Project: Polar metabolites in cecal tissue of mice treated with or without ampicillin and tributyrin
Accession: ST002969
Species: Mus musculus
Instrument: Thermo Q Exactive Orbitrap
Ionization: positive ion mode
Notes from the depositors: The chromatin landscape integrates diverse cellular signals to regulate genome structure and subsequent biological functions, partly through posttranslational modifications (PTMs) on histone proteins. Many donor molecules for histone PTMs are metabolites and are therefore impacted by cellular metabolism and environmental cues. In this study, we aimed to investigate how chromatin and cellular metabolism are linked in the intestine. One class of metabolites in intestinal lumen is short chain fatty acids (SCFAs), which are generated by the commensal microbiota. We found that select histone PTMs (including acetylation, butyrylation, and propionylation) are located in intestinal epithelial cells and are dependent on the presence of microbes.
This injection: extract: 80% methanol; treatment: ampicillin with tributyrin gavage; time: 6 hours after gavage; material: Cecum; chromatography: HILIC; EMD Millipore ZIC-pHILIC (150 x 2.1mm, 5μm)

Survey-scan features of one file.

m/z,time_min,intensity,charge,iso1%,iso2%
790.559,2.61,3.4e6,1,49,-
577.519,2.61,7.8e5,1,36,-
729.590,2.64,2.8e6,1,37,-
518.386,2.64,1.9e6,1,30,-
757.620,2.64,9.9e5,-,-,-
344.228,2.67,2.2e6,1,16,2
701.559,2.67,5.7e6,-,-,-
731.605,2.67,3.4e6,-,-,-
283.175,2.70,1.8e6,1,12,-
703.574,2.70,4.9e7,1,45,11
300.202,2.73,5.6e6,1,13,2
272.132,2.73,2.3e6,1,13,4
88.076,2.73,9.2e5,1,6,-
441.202,2.73,3.6e6,1,29,5
702.566,2.73,1.9e6,-,-,-
732.606,2.73,1.6e6,-,-,-
675.543,2.73,1.6e6,1,47,9
689.558,2.73,1.3e6,1,46,-
100.076,2.76,7.9e5,-,-,-
530.287,2.76,1.5e6,1,29,-
508.303,2.76,7.9e5,1,37,-
239.149,2.79,2.1e7,1,11,1
192.160,2.79,2.1e7,1,10,-
256.175,2.79,1.4e7,1,11,1
86.096,2.79,8.9e5,-,-,-
452.373,2.79,1.9e6,-,-,-
580.434,2.79,1.6e6,-,-,-
719.570,2.79,1.4e6,1,38,-
454.389,2.79,1.4e6,1,24,-
450.358,2.79,9.4e5,1,24,-
426.358,2.81,4.4e6,1,30,-
424.342,2.81,3.8e6,1,26,-
428.374,2.81,2.8e6,1,28,4
230.248,2.81,1.1e6,1,13,-
173.129,2.81,7.7e5,-,-,-
464.284,2.82,3.8e6,1,28,-
448.342,2.82,3.8e6,1,34,-
517.331,2.82,2.2e6,-,-,-
552.403,2.82,1.7e6,1,31,-
550.387,2.82,1.1e6,1,36,-
556.329,2.82,1.0e6,1,47,-
446.326,2.82,1.0e6,1,35,-
195.123,2.84,3.6e7,1,9,1
400.342,2.84,7.8e6,1,25,4
212.149,2.84,4.3e6,1,9,-
114.091,2.84,3.0e6,1,7,-
372.311,2.84,2.4e6,1,21,-
398.327,2.84,1.2e6,1,24,-
133.086,2.84,9.8e5,-,-,-
496.340,2.85,3.7e8,1,26,5
524.371,2.85,2.0e8,1,29,5
520.340,2.85,3.9e7,1,29,-
522.356,2.85,3.3e7,1,28,-
502.293,2.85,1.9e7,1,30,-
480.307,2.85,9.7e6,1,26,-
544.340,2.85,9.5e6,1,35,-
510.355,2.85,8.6e6,1,28,5
526.293,2.85,8.3e6,1,26,7
494.324,2.85,5.3e6,1,29,-
568.340,2.85,4.1e6,1,32,-
500.277,2.85,3.8e6,1,22,-
531.310,2.85,3.5e6,1,28,-
480.344,2.85,2.8e6,1,23,-
546.356,2.85,2.3e6,1,28,-
530.324,2.85,1.9e6,1,24,-
508.377,2.85,1.8e6,1,24,-
538.386,2.85,1.6e6,1,37,-
721.585,2.85,1.4e6,1,41,-
542.324,2.85,1.3e6,1,25,-
548.371,2.85,1.2e6,1,29,-
514.283,2.85,1.0e6,1,29,-
151.097,2.87,2.2e7,1,7,1
168.123,2.87,5.6e6,1,7,-
89.060,2.87,1.7e6,1,5,-
350.117,2.87,1.5e6,1,17,4
244.191,2.87,1.1e6,1,14,-
130.086,2.87,1.0e6,1,7,-
330.264,2.87,9.8e5,1,22,-
370.295,2.87,8.6e5,1,22,-
344.280,2.87,8.3e5,1,21,-
198.053,2.87,8.1e5,1,6,-
533.325,2.88,8.9e7,1,30,3
480.278,2.88,4.7e7,1,28,3
516.299,2.88,3.7e7,1,28,3
498.288,2.88,3.1e7,1,26,2
462.267,2.88,1.8e7,1,29,2
482.324,2.88,9.4e6,1,23,5
497.305,2.88,4.6e6,-,-,-
478.293,2.88,4.3e6,1,29,-
482.360,2.88,4.3e6,1,24,-
454.293,2.88,4.2e6,1,22,-
515.315,2.88,3.9e6,-,-,-
468.309,2.88,3.5e6,1,26,-
466.329,2.88,3.4e6,1,28,-
438.298,2.88,2.4e6,1,25,-
528.310,2.88,2.3e6,1,32,-
540.366,2.88,1.8e6,1,24,-
563.265,2.88,1.7e6,1,42,-
512.335,2.88,1.6e6,1,26,-
464.313,2.88,1.6e6,-,-,-
